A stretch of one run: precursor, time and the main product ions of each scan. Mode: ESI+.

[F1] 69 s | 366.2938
| m/z | rel. int. |
|---|---|
| 199.0541 | 3 |
| 203.1186 | 2 |
| 209.0940 | 3 |
| 222.8689 | 4 |
| 228.9154 | 5 |
| 256.9905 | 4 |
| 258.0318 | 3 |
| 289.0846 | 2 |
| 305.1404 | 3 |
| 305.9222 | 13 |
| 309.9157 | 4 |
| 313.1239 | 3 |
| 319.9728 | 4 |
| 320.9297 | 5 |
| 321.9283 | 6 |
| 322.9697 | 8 |
| 329.0381 | 8 |
| 329.4005 | 3 |
| 329.9597 | 3 |
| 331.0536 | 9 |
| 333.8698 | 4 |
| 335.0670 | 4 |
| 335.9557 | 18 |
| 336.9280 | 2 |
| 338.0109 | 2 |
| 342.3696 | 4 |
| 345.9613 | 4 |
| 346.2047 | 2 |
| 347.0392 | 11 |
| 347.9991 | 3 |
| 349.0710 | 5 |
| 349.8964 | 35 |
| 350.9236 | 46 |
| 351.9327 | 100 |
| 352.9820 | 5 |
| 356.0591 | 3 |

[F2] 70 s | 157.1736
| m/z | rel. int. |
|---|---|
| 137.0895 | 86 |
| 138.8971 | 100 |
| 139.0933 | 44 |

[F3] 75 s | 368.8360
| m/z | rel. int. |
|---|---|
| 125.0543 | 14 |
| 151.0804 | 11 |
| 165.0344 | 12 |
| 167.0442 | 27 |
| 169.1034 | 28 |
| 177.0400 | 14 |
| 185.0251 | 27 |
| 193.0724 | 22 |
| 205.0580 | 13 |
| 207.0424 | 22 |
| 219.0133 | 16 |
| 221.0547 | 27 |
| 231.0266 | 19 |
| 233.0667 | 21 |
| 235.0704 | 12 |
| 245.0710 | 12 |
| 246.9926 | 37 |
| 249.0572 | 32 |
| 251.0563 | 10 |
| 259.0798 | 13 |
| 261.0004 | 27 |
| 263.0291 | 27 |
| 265.0044 | 17 |
| 276.9805 | 13 |
| 279.0344 | 15 |
| 287.0316 | 18 |
| 289.0116 | 14 |
| 291.0513 | 13 |
| 305.0773 | 34 |
| 307.0231 | 14 |
| 323.0728 | 76 |
| 325.0157 | 19 |
| 333.0158 | 30 |
| 349.1304 | 22 |
| 351.0373 | 100 |
| 352.0424 | 29 |

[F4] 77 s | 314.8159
| m/z | rel. int. |
|---|---|
| 109.1027 | 2 |
| 137.1504 | 4 |
| 150.0546 | 3 |
| 150.9581 | 14 |
| 154.9782 | 10 |
| 157.0616 | 29 |
| 181.0910 | 16 |
| 182.1095 | 3 |
| 182.9692 | 4 |
| 187.1927 | 4 |
| 208.9567 | 2 |
| 219.1751 | 3 |
| 231.9448 | 2 |
| 237.1242 | 2 |
| 239.1082 | 7 |
| 240.9708 | 4 |
| 243.0115 | 3 |
| 253.0631 | 3 |
| 253.7724 | 2 |
| 257.2849 | 5 |
| 261.1468 | 2 |
| 264.9123 | 4 |
| 266.9209 | 2 |
| 267.9181 | 3 |
| 271.0199 | 25 |
| 272.0531 | 3 |
| 272.9844 | 9 |
| 279.1204 | 6 |
| 281.0726 | 4 |
| 283.0363 | 100 |
| 283.9869 | 6 |
| 294.9989 | 8 |
| 296.0356 | 5 |
| 297.0417 | 9 |
| 300.9477 | 2 |
| 303.8986 | 3 |

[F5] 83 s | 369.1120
| m/z | rel. int. |
|---|---|
| 125.0650 | 19 |
| 143.0029 | 14 |
| 151.0609 | 12 |
| 167.0740 | 19 |
| 169.0005 | 22 |
| 177.0452 | 12 |
| 179.0809 | 19 |
| 185.0906 | 17 |
| 193.0816 | 13 |
| 195.0653 | 13 |
| 203.0882 | 11 |
| 205.0610 | 16 |
| 221.0093 | 57 |
| 223.0129 | 13 |
| 233.0697 | 17 |
| 237.0470 | 12 |
| 245.0494 | 13 |
| 247.0449 | 23 |
| 249.0401 | 50 |
| 259.0822 | 13 |
| 263.0464 | 13 |
| 265.0424 | 12 |
| 277.2000 | 13 |
| 287.0234 | 9 |
| 291.0045 | 16 |
| 295.1078 | 13 |
| 305.0424 | 18 |
| 306.1203 | 10 |
| 307.0448 | 17 |
| 323.0569 | 41 |
| 324.0440 | 16 |
| 325.0364 | 18 |
| 333.0519 | 20 |
| 349.1209 | 16 |
| 351.0460 | 100 |
| 352.0372 | 12 |

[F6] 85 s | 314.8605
| m/z | rel. int. |
|---|---|
| 123.0401 | 18 |
| 124.0338 | 7 |
| 145.0841 | 6 |
| 151.0506 | 17 |
| 154.9655 | 6 |
| 156.9642 | 22 |
| 159.0541 | 8 |
| 180.9970 | 9 |
| 184.0812 | 6 |
| 189.0221 | 7 |
| 220.9592 | 5 |
| 222.9158 | 13 |
| 226.0560 | 6 |
| 227.0219 | 6 |
| 233.0843 | 6 |
| 244.2164 | 6 |
| 251.0629 | 9 |
| 251.8736 | 7 |
| 253.0197 | 13 |
| 257.0382 | 16 |
| 258.9608 | 7 |
| 268.9054 | 16 |
| 271.0507 | 61 |
| 271.9272 | 7 |
| 273.0551 | 14 |
| 278.9866 | 6 |
| 283.0032 | 100 |
| 285.9649 | 7 |
| 286.9960 | 6 |
| 289.3580 | 6 |
| 291.1783 | 9 |
| 294.9864 | 20 |
| 295.1809 | 6 |
| 296.0157 | 25 |
| 297.0685 | 33 |
| 298.0181 | 10 |

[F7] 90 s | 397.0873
| m/z | rel. int. |
|---|---|
| 142.9289 | 8 |
| 157.1331 | 10 |
| 171.0666 | 63 |
| 193.1063 | 15 |
| 199.0208 | 15 |
| 209.0665 | 20 |
| 221.0416 | 7 |
| 237.0592 | 10 |
| 248.9764 | 17 |
| 253.1615 | 8 |
| 262.9981 | 6 |
| 267.0218 | 15 |
| 269.1186 | 11 |
| 279.9976 | 6 |
| 285.0285 | 9 |
| 288.1876 | 7 |
| 307.1411 | 10 |
| 311.1403 | 12 |
| 322.9218 | 7 |
| 327.3481 | 7 |
| 329.0612 | 8 |
| 333.0013 | 10 |
| 335.9657 | 18 |
| 351.3273 | 7 |
| 353.0861 | 16 |
| 354.9680 | 24 |
| 360.9955 | 11 |
| 366.0313 | 7 |
| 367.1136 | 17 |
| 372.9401 | 6 |
| 377.1037 | 24 |
| 378.0734 | 54 |
| 378.2696 | 24 |
| 379.0712 | 100 |
| 380.1299 | 34 |
| 384.9084 | 7 |

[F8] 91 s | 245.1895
| m/z | rel. int. |
|---|---|
| 113.1067 | 5 |
| 117.1335 | 5 |
| 120.1055 | 75 |
| 123.1433 | 6 |
| 125.0808 | 6 |
| 129.9767 | 5 |
| 131.0375 | 9 |
| 140.9418 | 5 |
| 144.0484 | 8 |
| 147.1047 | 6 |
| 149.0719 | 3 |
| 150.9360 | 7 |
| 153.0598 | 6 |
| 163.2122 | 6 |
| 167.0855 | 16 |
| 169.0854 | 7 |
| 171.9819 | 5 |
| 181.0222 | 6 |
| 182.0645 | 5 |
| 186.1952 | 100 |
| 187.1279 | 5 |
| 189.0034 | 7 |
| 197.2044 | 7 |
| 199.0430 | 30 |
| 199.9031 | 4 |
| 201.1833 | 10 |
| 203.8971 | 7 |
| 208.9711 | 6 |
| 215.0814 | 17 |
| 216.1462 | 5 |
| 217.0366 | 59 |
| 225.0723 | 28 |
| 226.0581 | 5 |
| 226.9827 | 9 |
| 227.2723 | 10 |
| 227.9708 | 10 |

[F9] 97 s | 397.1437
| m/z | rel. int. |
|---|---|
| 171.0026 | 56 |
| 177.0843 | 12 |
| 209.0737 | 11 |
| 248.9991 | 29 |
| 262.0758 | 10 |
| 264.0963 | 9 |
| 267.0197 | 9 |
| 268.0522 | 9 |
| 268.9821 | 8 |
| 277.0242 | 8 |
| 281.0849 | 10 |
| 282.3013 | 8 |
| 283.0197 | 16 |
| 284.8858 | 8 |
| 296.9631 | 16 |
| 299.0576 | 10 |
| 310.0575 | 10 |
| 333.9771 | 9 |
| 344.9656 | 8 |
| 351.0200 | 10 |
| 351.9998 | 14 |
| 354.1478 | 9 |
| 355.0251 | 19 |
| 360.9812 | 12 |
| 361.9886 | 8 |
| 363.0571 | 8 |
| 365.0452 | 13 |
| 366.9762 | 14 |
| 368.0550 | 14 |
| 374.1580 | 9 |
| 374.3971 | 8 |
| 377.2361 | 28 |
| 378.1551 | 33 |
| 379.0629 | 100 |
| 380.0873 | 37 |
| 384.1353 | 9 |

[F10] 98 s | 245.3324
| m/z | rel. int. |
|---|---|
| 111.0193 | 4 |
| 120.1001 | 57 |
| 121.0558 | 4 |
| 136.9846 | 9 |
| 144.0367 | 6 |
| 162.9009 | 4 |
| 165.0525 | 9 |
| 169.1794 | 4 |
| 170.0270 | 4 |
| 173.0232 | 4 |
| 176.9692 | 6 |
| 179.9605 | 6 |
| 183.0429 | 8 |
| 184.9593 | 3 |
| 186.2100 | 100 |
| 187.0049 | 12 |
| 187.2195 | 6 |
| 200.0195 | 12 |
| 200.9904 | 13 |
| 201.9616 | 8 |
| 203.0246 | 8 |
| 203.9283 | 6 |
| 209.0268 | 17 |
| 210.9907 | 5 |
| 215.1974 | 14 |
| 216.0929 | 13 |
| 217.0894 | 57 |
| 225.0396 | 12 |
| 225.9935 | 9 |
| 227.1278 | 22 |
| 227.8345 | 5 |
| 228.9589 | 4 |
| 229.9902 | 5 |
| 231.0252 | 9 |
| 233.0218 | 5 |

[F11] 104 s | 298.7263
| m/z | rel. int. |
|---|---|
| 114.0843 | 3 |
| 120.0534 | 11 |
| 127.1156 | 5 |
| 136.9772 | 3 |
| 150.9989 | 6 |
| 152.9904 | 3 |
| 175.1783 | 3 |
| 177.0737 | 5 |
| 179.0195 | 6 |
| 181.0574 | 7 |
| 183.1170 | 4 |
| 186.1465 | 3 |
| 191.1258 | 5 |
| 194.9530 | 5 |
| 200.0293 | 5 |
| 223.0270 | 3 |
| 224.7961 | 13 |
| 235.1027 | 5 |
| 237.1477 | 6 |
| 238.1331 | 4 |
| 239.0176 | 4 |
| 251.0840 | 3 |
| 253.0466 | 4 |
| 261.0073 | 3 |
| 261.2597 | 8 |
| 262.2092 | 4 |
| 262.9969 | 8 |
| 264.9458 | 4 |
| 267.0119 | 100 |
| 271.0251 | 5 |
| 274.1497 | 4 |
| 279.1496 | 26 |
| 280.0805 | 6 |
| 280.9948 | 15 |

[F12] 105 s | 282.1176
| m/z | rel. int. |
|---|---|
| 109.1268 | 7 |
| 111.1426 | 7 |
| 123.1403 | 8 |
| 124.1367 | 5 |
| 135.0814 | 13 |
| 147.1424 | 15 |
| 149.0779 | 30 |
| 151.1227 | 15 |
| 151.9708 | 4 |
| 153.1077 | 5 |
| 155.0839 | 5 |
| 163.0902 | 17 |
| 165.1062 | 6 |
| 167.1627 | 4 |
| 170.1022 | 9 |
| 175.0316 | 5 |
| 177.1447 | 15 |
| 184.1600 | 10 |
| 191.1161 | 10 |
| 195.0946 | 8 |
| 205.1230 | 8 |
| 206.9996 | 6 |
| 208.0733 | 8 |
| 222.0704 | 6 |
| 226.2428 | 5 |
| 245.1469 | 32 |
| 246.0961 | 10 |
| 247.1947 | 100 |
| 249.0532 | 50 |
| 250.0041 | 5 |
| 253.1145 | 5 |
| 262.0101 | 9 |
| 263.1348 | 37 |
| 264.0479 | 20 |
| 265.1638 | 76 |
| 269.7026 | 6 |

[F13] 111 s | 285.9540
| m/z | rel. int. |
|---|---|
| 185.0338 | 2 |
| 186.0387 | 30 |
| 200.1630 | 3 |
| 224.0371 | 100 |
| 225.0463 | 3 |
| 241.9468 | 3 |
| 250.0439 | 2 |
| 250.9828 | 3 |
| 265.9434 | 2 |
| 267.0793 | 7 |
| 268.0594 | 10 |

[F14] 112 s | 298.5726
| m/z | rel. int. |
|---|---|
| 105.1156 | 12 |
| 121.1396 | 7 |
| 133.0492 | 12 |
| 136.0217 | 10 |
| 137.0277 | 13 |
| 149.1562 | 9 |
| 154.9315 | 11 |
| 166.8030 | 9 |
| 177.0812 | 12 |
| 178.0173 | 11 |
| 179.1334 | 17 |
| 190.0843 | 7 |
| 195.1759 | 12 |
| 206.9916 | 13 |
| 220.8973 | 7 |
| 224.9759 | 9 |
| 237.2067 | 9 |
| 239.1367 | 18 |
| 243.0605 | 9 |
| 251.0009 | 10 |
| 251.8969 | 7 |
| 253.0065 | 14 |
| 254.9897 | 25 |
| 257.0532 | 8 |
| 261.0488 | 11 |
| 261.9768 | 11 |
| 262.9289 | 11 |
| 263.2430 | 9 |
| 265.7098 | 10 |
| 267.0489 | 100 |
| 271.1984 | 9 |
| 275.2096 | 11 |
| 279.1307 | 35 |
| 279.3391 | 9 |
| 280.1314 | 34 |
| 281.0499 | 37 |

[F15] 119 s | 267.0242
| m/z | rel. int. |
|---|---|
| 109.0830 | 5 |
| 135.1544 | 6 |
| 137.0538 | 6 |
| 141.0216 | 7 |
| 149.0845 | 12 |
| 150.9650 | 5 |
| 153.0688 | 6 |
| 163.2124 | 9 |
| 167.0091 | 15 |
| 168.1339 | 7 |
| 174.9967 | 9 |
| 185.2094 | 6 |
| 191.0281 | 10 |
| 193.0810 | 13 |
| 195.0219 | 5 |
| 205.0293 | 8 |
| 206.9280 | 10 |
| 209.8340 | 6 |
| 219.0713 | 18 |
| 219.8034 | 5 |
| 220.9823 | 13 |
| 223.8090 | 6 |
| 225.1467 | 5 |
| 230.0090 | 16 |
| 231.0100 | 11 |
| 234.0844 | 9 |
| 236.9502 | 11 |
| 238.0761 | 9 |
| 239.0844 | 6 |
| 239.9400 | 6 |
| 247.0813 | 100 |
| 247.8967 | 4 |
| 248.1621 | 28 |
| 248.9813 | 64 |
| 251.0398 | 6 |
| 257.0909 | 7 |

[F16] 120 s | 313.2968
| m/z | rel. int. |
|---|---|
| 103.0532 | 15 |
| 109.1272 | 16 |
| 123.0661 | 14 |
| 125.0216 | 12 |
| 132.9985 | 42 |
| 137.0512 | 36 |
| 149.0977 | 40 |
| 151.0526 | 16 |
| 163.1787 | 16 |
| 171.9905 | 19 |
| 172.9644 | 22 |
| 191.0800 | 18 |
| 196.0844 | 15 |
| 197.1489 | 14 |
| 207.0929 | 16 |
| 224.9851 | 34 |
| 227.0432 | 13 |
| 231.9592 | 17 |
| 249.0751 | 44 |
| 251.0388 | 35 |
| 252.0161 | 16 |
| 253.0051 | 34 |
| 257.0967 | 21 |
| 257.2779 | 15 |
| 259.9521 | 18 |
| 265.8348 | 13 |
| 268.0997 | 13 |
| 276.9723 | 23 |
| 281.0195 | 30 |
| 284.7733 | 14 |
| 293.2137 | 21 |
| 293.9720 | 24 |
| 295.0907 | 100 |
| 296.0431 | 26 |
| 298.1779 | 13 |
| 303.0483 | 24 |

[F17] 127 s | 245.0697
| m/z | rel. int. |
|---|---|
| 117.0843 | 5 |
| 120.0747 | 100 |
| 130.0353 | 12 |
| 131.0746 | 5 |
| 137.1743 | 4 |
| 139.0670 | 10 |
| 144.0759 | 10 |
| 145.0865 | 8 |
| 151.0829 | 8 |
| 154.0531 | 4 |
| 165.0159 | 6 |
| 170.1153 | 11 |
| 172.9280 | 6 |
| 173.8969 | 5 |
| 179.0221 | 5 |
| 181.1388 | 8 |
| 183.1032 | 13 |
| 184.8996 | 8 |
| 186.2024 | 80 |
| 186.9527 | 16 |
| 197.0836 | 18 |
| 199.0722 | 23 |
| 200.0810 | 11 |
| 201.1023 | 10 |
| 202.9854 | 8 |
| 203.1486 | 5 |
| 207.9707 | 5 |
| 208.9864 | 6 |
| 215.0187 | 9 |
| 216.1355 | 9 |
| 217.1085 | 68 |
| 224.8044 | 10 |
| 225.0341 | 29 |
| 226.0844 | 13 |
| 227.0402 | 49 |
| 228.9856 | 7 |

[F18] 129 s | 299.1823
| m/z | rel. int. |
|---|---|
| 120.0549 | 2 |
| 139.0864 | 2 |
| 141.1047 | 4 |
| 151.0205 | 22 |
| 180.9986 | 5 |
| 223.0793 | 4 |
| 237.9594 | 2 |
| 253.0845 | 5 |
| 255.0387 | 12 |
| 257.0201 | 3 |
| 267.0155 | 100 |
| 268.0430 | 9 |
| 279.0362 | 8 |
| 281.0337 | 12 |

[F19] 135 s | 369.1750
| m/z | rel. int. |
|---|---|
| 135.0730 | 9 |
| 137.0172 | 8 |
| 143.0931 | 64 |
| 149.9709 | 13 |
| 150.8210 | 10 |
| 167.0681 | 7 |
| 171.0284 | 18 |
| 193.0682 | 26 |
| 207.0125 | 7 |
| 209.0912 | 10 |
| 220.9610 | 9 |
| 236.0148 | 9 |
| 241.0490 | 12 |
| 249.0349 | 100 |
| 250.0890 | 9 |
| 261.1322 | 11 |
| 264.9981 | 12 |
| 266.9677 | 9 |
| 279.1176 | 8 |
| 283.0632 | 8 |
| 305.0170 | 13 |
| 306.8197 | 9 |
| 307.0633 | 9 |
| 308.9891 | 24 |
| 309.9597 | 7 |
| 321.9860 | 7 |
| 323.0885 | 9 |
| 325.0132 | 29 |
| 331.0562 | 8 |
| 332.7426 | 19 |
| 333.0883 | 26 |
| 345.9592 | 8 |
| 349.0830 | 50 |
| 350.0729 | 15 |
| 351.0253 | 64 |
| 352.0574 | 7 |

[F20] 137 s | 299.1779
| m/z | rel. int. |
|---|---|
| 120.0971 | 8 |
| 139.0064 | 5 |
| 141.0957 | 5 |
| 151.0009 | 22 |
| 154.9280 | 8 |
| 165.0417 | 4 |
| 167.0317 | 3 |
| 177.0504 | 4 |
| 179.1964 | 3 |
| 181.0046 | 9 |
| 193.8973 | 3 |
| 209.0403 | 3 |
| 210.9233 | 4 |
| 217.0724 | 6 |
| 221.1680 | 4 |
| 226.9592 | 3 |
| 232.7428 | 3 |
| 233.0504 | 4 |
| 250.3128 | 5 |
| 253.0579 | 7 |
| 255.0203 | 10 |
| 255.2013 | 5 |
| 257.0251 | 5 |
| 262.2737 | 3 |
| 263.0857 | 6 |
| 267.0416 | 100 |
| 268.0060 | 5 |
| 275.1789 | 3 |
| 277.9887 | 5 |
| 279.0988 | 16 |
| 279.8076 | 3 |
| 280.1519 | 14 |
| 281.0493 | 13 |
| 281.9124 | 3 |
| 282.1211 | 3 |
| 285.9282 | 8 |

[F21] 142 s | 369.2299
| m/z | rel. int. |
|---|---|
| 141.0086 | 6 |
| 143.0574 | 100 |
| 145.0247 | 5 |
| 151.0457 | 9 |
| 170.9730 | 18 |
| 175.0389 | 6 |
| 189.0793 | 11 |
| 193.1008 | 32 |
| 194.0901 | 8 |
| 205.0465 | 6 |
| 209.0229 | 10 |
| 226.8508 | 9 |
| 227.0437 | 12 |
| 235.0298 | 5 |
| 240.9931 | 8 |
| 248.9769 | 81 |
| 271.8979 | 6 |
| 283.0304 | 15 |
| 285.8970 | 8 |
| 286.1223 | 8 |
| 287.0180 | 11 |
| 287.2581 | 7 |
| 291.0325 | 6 |
| 307.0386 | 22 |
| 309.0849 | 38 |
| 310.0933 | 6 |
| 322.8497 | 9 |
| 325.1049 | 12 |
| 329.7103 | 8 |
| 348.9618 | 12 |
| 349.1743 | 5 |
| 350.0889 | 23 |
| 350.9892 | 43 |
| 351.8962 | 10 |
| 353.9022 | 6 |
| 355.0876 | 10 |

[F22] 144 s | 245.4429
| m/z | rel. int. |
|---|---|
| 120.0957 | 96 |
| 125.0755 | 3 |
| 130.9830 | 7 |
| 133.1138 | 5 |
| 144.0521 | 21 |
| 145.0237 | 12 |
| 149.1106 | 8 |
| 151.1088 | 4 |
| 151.9561 | 22 |
| 153.0525 | 5 |
| 158.8967 | 7 |
| 161.0082 | 12 |
| 163.1451 | 5 |
| 177.0798 | 6 |
| 181.1778 | 6 |
| 184.8343 | 6 |
| 185.0914 | 6 |
| 186.1953 | 100 |
| 187.1252 | 23 |
| 189.1119 | 18 |
| 198.9980 | 17 |
| 199.1700 | 16 |
| 201.0216 | 8 |
| 209.1635 | 14 |
| 212.9908 | 4 |
| 217.1226 | 85 |
| 223.2391 | 4 |
| 225.9948 | 22 |
| 227.0844 | 38 |
| 227.2839 | 7 |
| 227.8336 | 4 |

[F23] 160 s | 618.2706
| m/z | rel. int. |
|---|---|
| 415.0810 | 9 |
| 425.0428 | 82 |
| 426.1405 | 25 |
| 426.9707 | 13 |
| 444.0872 | 13 |
| 445.3502 | 13 |
| 447.3753 | 9 |
| 447.6769 | 7 |
| 449.9929 | 10 |
| 453.9367 | 8 |
| 490.2696 | 18 |
| 490.9145 | 18 |
| 491.9041 | 7 |
| 522.1769 | 7 |
| 523.0935 | 52 |
| 524.0423 | 17 |
| 540.8074 | 11 |
| 541.3499 | 24 |
| 541.8121 | 30 |
| 541.9684 | 9 |
| 542.2996 | 32 |
| 542.9025 | 28 |
| 543.2732 | 12 |
| 543.4423 | 8 |
| 543.8837 | 9 |
| 544.3160 | 11 |
| 544.9913 | 8 |
| 545.7933 | 9 |
| 555.0908 | 37 |
| 555.8977 | 7 |
| 558.6996 | 9 |
| 586.0292 | 100 |
| 586.7719 | 9 |
| 586.9681 | 17 |
| 587.9432 | 9 |
| 603.5137 | 11 |

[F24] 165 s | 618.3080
| m/z | rel. int. |
|---|---|
| 425.0309 | 88 |
| 426.0197 | 24 |
| 427.0603 | 9 |
| 443.3506 | 9 |
| 446.5416 | 15 |
| 490.4611 | 19 |
| 490.7986 | 12 |
| 491.1110 | 23 |
| 509.0307 | 12 |
| 522.0031 | 8 |
| 522.5247 | 8 |
| 523.0469 | 52 |
| 524.0065 | 11 |
| 540.9194 | 8 |
| 541.3588 | 40 |
| 541.9100 | 30 |
| 542.2192 | 20 |
| 542.4223 | 11 |
| 542.8209 | 36 |
| 543.1051 | 12 |
| 543.2823 | 9 |
| 543.6034 | 15 |
| 544.0200 | 12 |
| 544.7985 | 10 |
| 545.6266 | 10 |
| 554.6547 | 8 |
| 555.0243 | 30 |
| 555.2278 | 11 |
| 562.6144 | 11 |
| 564.3564 | 9 |
| 567.2854 | 8 |
| 584.8820 | 13 |
| 585.5759 | 8 |
| 585.9983 | 100 |
| 587.0445 | 29 |
| 603.6961 | 14 |

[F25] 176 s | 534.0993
| m/z | rel. int. |
|---|---|
| 199.0182 | 24 |
| 275.1584 | 13 |
| 318.0063 | 73 |
| 319.0760 | 22 |
| 335.9116 | 31 |
| 336.7151 | 30 |
| 336.8615 | 18 |
| 337.1506 | 56 |
| 337.6553 | 33 |
| 337.9559 | 47 |
| 338.8384 | 14 |
| 339.4063 | 21 |
| 339.7578 | 46 |
| 339.9990 | 18 |
| 341.1199 | 40 |
| 341.7613 | 28 |
| 342.3670 | 16 |
| 354.2845 | 28 |
| 359.1638 | 14 |
| 362.2873 | 15 |
| 366.1873 | 44 |
| 367.1387 | 100 |
| 367.4252 | 23 |
| 368.3475 | 18 |
| 393.7226 | 16 |
| 403.9848 | 25 |
| 431.0145 | 31 |
| 434.0495 | 19 |
| 471.0641 | 43 |
| 486.9404 | 74 |
| 488.0187 | 25 |
| 489.0649 | 37 |
| 499.0283 | 18 |
| 515.1079 | 16 |
| 516.0312 | 33 |
| 517.0032 | 21 |

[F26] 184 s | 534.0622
| m/z | rel. int. |
|---|---|
| 214.0630 | 45 |
| 267.0354 | 38 |
| 269.0468 | 32 |
| 275.1197 | 43 |
| 275.9882 | 25 |
| 277.0756 | 30 |
| 281.0339 | 51 |
| 287.0144 | 29 |
| 291.2951 | 27 |
| 307.0631 | 45 |
| 317.9804 | 32 |
| 318.9777 | 36 |
| 337.2047 | 30 |
| 337.6695 | 58 |
| 338.1650 | 52 |
| 338.9980 | 45 |
| 341.0717 | 51 |
| 365.9581 | 25 |
| 367.3453 | 52 |
| 403.0381 | 34 |
| 403.9456 | 95 |
| 416.0197 | 30 |
| 419.8722 | 33 |
| 471.0344 | 76 |
| 474.2997 | 24 |
| 487.0737 | 30 |
| 487.9929 | 28 |
| 488.9994 | 45 |
| 492.1002 | 29 |
| 493.0443 | 32 |
| 498.0573 | 51 |
| 503.7539 | 28 |
| 515.0909 | 77 |
| 516.0968 | 100 |
| 517.1412 | 42 |
| 518.0817 | 28 |

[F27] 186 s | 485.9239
| m/z | rel. int. |
|---|---|
| 192.9396 | 7 |
| 195.0292 | 18 |
| 201.9362 | 10 |
| 227.0613 | 8 |
| 237.0092 | 11 |
| 239.0579 | 54 |
| 242.9918 | 12 |
| 256.0497 | 7 |
| 269.0510 | 51 |
| 269.9695 | 10 |
| 281.0244 | 8 |
| 299.9349 | 10 |
| 302.7412 | 8 |
| 312.9664 | 7 |
| 330.0250 | 9 |
| 338.9825 | 7 |
| 343.9206 | 16 |
| 353.9992 | 10 |
| 355.9738 | 100 |
| 356.9864 | 20 |
| 368.8200 | 6 |
| 375.9293 | 7 |
| 393.0146 | 7 |
| 399.0264 | 13 |
| 401.3357 | 6 |
| 427.1371 | 7 |
| 441.1114 | 14 |
| 442.9159 | 8 |
| 444.1608 | 6 |
| 447.9967 | 9 |
| 454.0429 | 11 |
| 457.1032 | 7 |
| 466.0747 | 14 |
| 467.0405 | 28 |
| 467.9896 | 9 |
| 469.0504 | 12 |

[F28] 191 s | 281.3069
| m/z | rel. int. |
|---|---|
| 121.0798 | 4 |
| 123.0917 | 4 |
| 125.0675 | 4 |
| 135.0898 | 4 |
| 137.1032 | 4 |
| 149.0944 | 5 |
| 151.1627 | 7 |
| 157.0310 | 7 |
| 157.9338 | 4 |
| 163.1099 | 4 |
| 165.1091 | 5 |
| 167.1019 | 4 |
| 171.1071 | 4 |
| 177.0866 | 6 |
| 179.1016 | 4 |
| 180.9988 | 7 |
| 191.1223 | 4 |
| 193.9506 | 4 |
| 195.0770 | 5 |
| 208.0693 | 5 |
| 209.0584 | 4 |
| 216.2176 | 4 |
| 217.1591 | 5 |
| 219.9866 | 7 |
| 235.0570 | 5 |
| 243.1056 | 8 |
| 245.1138 | 12 |
| 246.0997 | 3 |
| 247.0919 | 13 |
| 249.0541 | 100 |
| 250.0498 | 9 |
| 261.1532 | 6 |
| 262.0440 | 5 |
| 263.1662 | 16 |
| 264.0581 | 17 |
| 265.2510 | 10 |

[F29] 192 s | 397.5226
| m/z | rel. int. |
|---|---|
| 125.0326 | 3 |
| 138.9804 | 3 |
| 171.0468 | 18 |
| 173.0443 | 20 |
| 223.2303 | 3 |
| 237.0380 | 4 |
| 239.0824 | 3 |
| 249.0132 | 13 |
| 250.0511 | 4 |
| 271.1077 | 4 |
| 279.9609 | 3 |
| 282.0553 | 4 |
| 300.0152 | 3 |
| 309.0294 | 5 |
| 309.9516 | 3 |
| 313.0737 | 4 |
| 335.9313 | 4 |
| 336.9936 | 3 |
| 337.6812 | 3 |
| 338.0265 | 8 |
| 339.0589 | 6 |
| 349.9734 | 3 |
| 353.0609 | 46 |
| 354.0593 | 9 |
| 355.1098 | 22 |
| 360.0254 | 4 |
| 361.0425 | 5 |
| 362.0667 | 4 |
| 364.9937 | 7 |
| 367.1486 | 4 |
| 378.0716 | 24 |
| 378.2592 | 7 |
| 379.0968 | 100 |
| 380.0933 | 32 |
| 381.0992 | 13 |
| 388.1649 | 3 |

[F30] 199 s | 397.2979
| m/z | rel. int. |
|---|---|
| 149.9697 | 8 |
| 151.0418 | 6 |
| 171.0381 | 40 |
| 178.0794 | 6 |
| 190.0617 | 7 |
| 192.9817 | 10 |
| 199.0344 | 14 |
| 221.0774 | 9 |
| 248.9627 | 30 |
| 250.0334 | 6 |
| 253.0017 | 6 |
| 264.0247 | 11 |
| 267.0700 | 8 |
| 269.1031 | 9 |
| 276.9809 | 7 |
| 282.1591 | 7 |
| 283.1067 | 6 |
| 285.1654 | 6 |
| 300.0633 | 7 |
| 308.9598 | 6 |
| 337.0403 | 7 |
| 347.9078 | 6 |
| 351.0386 | 16 |
| 353.0417 | 100 |
| 354.0381 | 11 |
| 355.1139 | 35 |
| 356.9951 | 6 |
| 365.0218 | 14 |
| 366.1055 | 9 |
| 377.0209 | 6 |
| 377.9857 | 11 |
| 379.1169 | 58 |
| 380.1283 | 25 |
| 381.0885 | 6 |
| 386.0685 | 11 |
| 386.9878 | 9 |

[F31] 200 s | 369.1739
| m/z | rel. int. |
|---|---|
| 126.0657 | 3 |
| 141.0503 | 4 |
| 143.0509 | 100 |
| 144.0474 | 3 |
| 220.9838 | 3 |
| 239.1000 | 5 |
| 249.0155 | 79 |
| 250.0062 | 6 |
| 252.1040 | 3 |
| 267.0494 | 4 |
| 274.9851 | 2 |
| 277.0563 | 2 |
| 281.9489 | 4 |
| 283.9861 | 2 |
| 307.0324 | 4 |
| 307.9496 | 4 |
| 309.0127 | 26 |
| 311.0399 | 2 |
| 323.0503 | 3 |
| 337.0569 | 3 |
| 338.0128 | 2 |
| 340.0651 | 2 |
| 349.0142 | 8 |
| 350.0305 | 7 |
| 351.0725 | 5 |
| 358.0548 | 2 |

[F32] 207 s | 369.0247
| m/z | rel. int. |
|---|---|
| 126.0181 | 14 |
| 141.0367 | 21 |
| 143.0272 | 100 |
| 143.9865 | 4 |
| 150.9877 | 3 |
| 171.0913 | 3 |
| 180.9905 | 3 |
| 208.8971 | 6 |
| 213.0843 | 3 |
| 226.9420 | 3 |
| 236.9884 | 3 |
| 239.0572 | 7 |
| 243.0892 | 4 |
| 248.9814 | 85 |
| 250.0244 | 7 |
| 251.0122 | 3 |
| 267.0250 | 6 |
| 281.0525 | 3 |
| 281.9940 | 4 |
| 287.1161 | 3 |
| 296.9758 | 3 |
| 298.0513 | 4 |
| 305.0057 | 3 |
| 307.1571 | 3 |
| 309.0353 | 49 |
| 310.0238 | 10 |
| 315.9905 | 3 |
| 341.0531 | 3 |
| 348.9747 | 8 |
| 349.9756 | 4 |
| 350.1228 | 3 |
| 351.1098 | 12 |
| 351.9442 | 3 |
| 352.1659 | 6 |
| 354.1731 | 3 |
| 367.1162 | 5 |

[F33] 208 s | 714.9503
| m/z | rel. int. |
|---|---|
| 249.0119 | 4 |
| 367.1020 | 33 |
| 368.0984 | 7 |
| 369.1123 | 100 |
| 370.1449 | 13 |
| 371.1697 | 3 |

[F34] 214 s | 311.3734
| m/z | rel. int. |
|---|---|
| 113.1388 | 3 |
| 151.0309 | 15 |
| 163.0660 | 3 |
| 166.9596 | 4 |
| 169.0218 | 4 |
| 181.0220 | 9 |
| 191.0006 | 4 |
| 193.0431 | 7 |
| 198.8755 | 6 |
| 200.9910 | 6 |
| 202.9901 | 4 |
| 206.9588 | 4 |
| 207.1555 | 4 |
| 209.0204 | 17 |
| 210.0380 | 16 |
| 223.9278 | 4 |
| 227.0550 | 7 |
| 229.0217 | 3 |
| 239.0169 | 100 |
| 240.0151 | 24 |
| 244.9906 | 5 |
| 247.2090 | 3 |
| 251.0869 | 14 |
| 266.0082 | 11 |
| 267.0359 | 9 |
| 269.8352 | 4 |
| 275.0180 | 32 |
| 276.0181 | 10 |
| 277.1063 | 7 |
| 278.8975 | 6 |
| 279.1074 | 4 |
| 283.0529 | 5 |
| 293.0316 | 11 |
| 294.1158 | 4 |
| 296.7409 | 4 |
| 300.6803 | 6 |

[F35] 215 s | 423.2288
| m/z | rel. int. |
|---|---|
| 147.0218 | 16 |
| 164.0727 | 67 |
| 179.1108 | 16 |
| 190.0219 | 17 |
| 245.0993 | 25 |
| 262.0772 | 17 |
| 267.0877 | 17 |
| 293.0283 | 93 |
| 295.1378 | 19 |
| 296.9754 | 65 |
| 306.9752 | 17 |
| 307.8967 | 15 |
| 308.9634 | 34 |
| 312.0638 | 21 |
| 324.1468 | 20 |
| 330.0844 | 22 |
| 337.0671 | 17 |
| 347.8967 | 16 |
| 350.0844 | 14 |
| 361.0681 | 36 |
| 378.0215 | 14 |
| 379.1843 | 21 |
| 383.9327 | 15 |
| 389.0974 | 29 |
| 390.0893 | 21 |
| 391.0796 | 15 |
| 392.0394 | 28 |
| 392.9745 | 44 |
| 395.1161 | 17 |
| 396.8970 | 15 |
| 401.6783 | 15 |
| 404.0639 | 100 |
| 404.2982 | 14 |
| 405.1085 | 67 |
| 406.1200 | 20 |
| 407.1111 | 37 |

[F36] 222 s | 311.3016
| m/z | rel. int. |
|---|---|
| 113.1156 | 17 |
| 131.1155 | 17 |
| 166.9271 | 31 |
| 167.9281 | 21 |
| 195.0009 | 25 |
| 198.9361 | 23 |
| 209.0939 | 18 |
| 209.9865 | 46 |
| 211.0845 | 23 |
| 225.0477 | 29 |
| 231.0215 | 24 |
| 232.9906 | 21 |
| 239.0518 | 100 |
| 248.8268 | 41 |
| 258.0845 | 28 |
| 263.9356 | 16 |
| 264.9545 | 66 |
| 266.0063 | 53 |
| 266.9055 | 48 |
| 275.2411 | 52 |
| 277.0296 | 20 |
| 291.9468 | 51 |
| 292.1715 | 17 |
| 293.1042 | 57 |
| 294.0319 | 18 |
| 301.0844 | 28 |

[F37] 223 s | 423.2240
| m/z | rel. int. |
|---|---|
| 213.1468 | 25 |
| 222.9907 | 23 |
| 224.9897 | 21 |
| 239.0828 | 41 |
| 242.9505 | 73 |
| 262.0522 | 25 |
| 270.8077 | 25 |
| 273.0575 | 36 |
| 287.0198 | 21 |
| 290.9763 | 22 |
| 293.9273 | 33 |
| 296.9683 | 40 |
| 307.0229 | 42 |
| 315.9780 | 30 |
| 317.0072 | 23 |
| 319.0645 | 30 |
| 335.0956 | 27 |
| 336.0181 | 26 |
| 351.1407 | 57 |
| 356.0598 | 29 |
| 360.0136 | 20 |
| 361.1158 | 29 |
| 369.0477 | 100 |
| 370.0479 | 45 |
| 379.1323 | 73 |
| 381.0776 | 20 |
| 387.0241 | 69 |
| 388.9919 | 64 |
| 393.0362 | 39 |
| 401.8985 | 23 |
| 403.0568 | 57 |
| 404.1841 | 98 |
| 404.9355 | 36 |
| 405.2251 | 54 |
| 407.1409 | 27 |
| 412.9804 | 22 |

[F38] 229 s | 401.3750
| m/z | rel. int. |
|---|---|
| 127.0579 | 8 |
| 133.0612 | 100 |
| 145.0477 | 52 |
| 146.0776 | 6 |
| 162.9817 | 5 |
| 171.0602 | 8 |
| 177.0796 | 34 |
| 189.0486 | 48 |
| 190.0313 | 7 |
| 195.1057 | 27 |
| 207.0804 | 19 |
| 215.0984 | 30 |
| 221.0160 | 17 |
| 233.0193 | 12 |
| 238.9846 | 16 |
| 250.0820 | 4 |
| 251.0812 | 36 |
| 252.0710 | 10 |
| 266.9466 | 5 |
| 269.0748 | 10 |
| 270.0190 | 7 |
| 283.1464 | 8 |
| 295.1779 | 44 |
| 313.1609 | 43 |
| 329.3520 | 5 |
| 338.0253 | 7 |
| 338.7664 | 5 |
| 339.1222 | 19 |
| 357.1564 | 52 |
| 358.3209 | 8 |
| 369.0951 | 5 |
| 381.1050 | 5 |
| 381.9900 | 12 |
| 383.1433 | 22 |
| 384.1110 | 12 |
| 385.0524 | 5 |

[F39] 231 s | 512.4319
| m/z | rel. int. |
|---|---|
| 252.0431 | 46 |
| 266.9880 | 45 |
| 269.0161 | 31 |
| 270.1306 | 20 |
| 281.0441 | 32 |
| 283.0391 | 66 |
| 365.1190 | 27 |
| 367.0596 | 20 |
| 369.0872 | 28 |
| 370.0888 | 17 |
| 372.0471 | 23 |
| 379.0744 | 32 |
| 383.8524 | 32 |
| 385.0515 | 32 |
| 393.1106 | 45 |
| 410.0141 | 21 |
| 411.1159 | 20 |
| 421.0813 | 34 |
| 423.9544 | 29 |
| 451.0666 | 19 |
| 453.1506 | 21 |
| 455.1245 | 18 |
| 458.9529 | 17 |
| 465.9604 | 18 |
| 467.0596 | 21 |
| 469.0471 | 31 |
| 475.0701 | 30 |
| 476.1004 | 26 |
| 477.1612 | 38 |
| 479.1864 | 43 |
| 480.0414 | 30 |
| 491.1292 | 17 |
| 493.1335 | 85 |
| 494.1184 | 67 |
| 495.0456 | 100 |
| 496.0427 | 30 |

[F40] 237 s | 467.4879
| m/z | rel. int. |
|---|---|
| 195.0217 | 18 |
| 198.9592 | 11 |
| 237.1155 | 13 |
| 272.9286 | 10 |
| 280.1119 | 14 |
| 304.9911 | 14 |
| 305.1512 | 12 |
| 306.9906 | 15 |
| 315.0216 | 12 |
| 315.9287 | 11 |
| 317.0601 | 11 |
| 323.8971 | 10 |
| 335.0541 | 17 |
| 344.9628 | 16 |
| 356.0648 | 19 |
| 356.3086 | 20 |
| 361.1259 | 14 |
| 379.1103 | 27 |
| 395.0845 | 11 |
| 402.7832 | 11 |
| 405.1723 | 17 |
| 405.4037 | 15 |
| 406.1796 | 27 |
| 406.9593 | 16 |
| 408.9591 | 10 |
| 422.0532 | 11 |
| 423.2617 | 100 |
| 424.1713 | 32 |
| 432.2099 | 18 |
| 432.9281 | 18 |
| 448.2018 | 56 |
| 449.0164 | 35 |
| 450.1089 | 24 |
| 451.2064 | 13 |
| 452.4917 | 15 |
| 453.3342 | 9 |

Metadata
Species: Fungi
MS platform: amaZon X
Preparation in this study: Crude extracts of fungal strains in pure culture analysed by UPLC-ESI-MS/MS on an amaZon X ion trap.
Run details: setting: root endosphere isolate; material: crude extract of pure fungal culture; method: UPLC-ESI-MS/MS, amaZon X
Dataset: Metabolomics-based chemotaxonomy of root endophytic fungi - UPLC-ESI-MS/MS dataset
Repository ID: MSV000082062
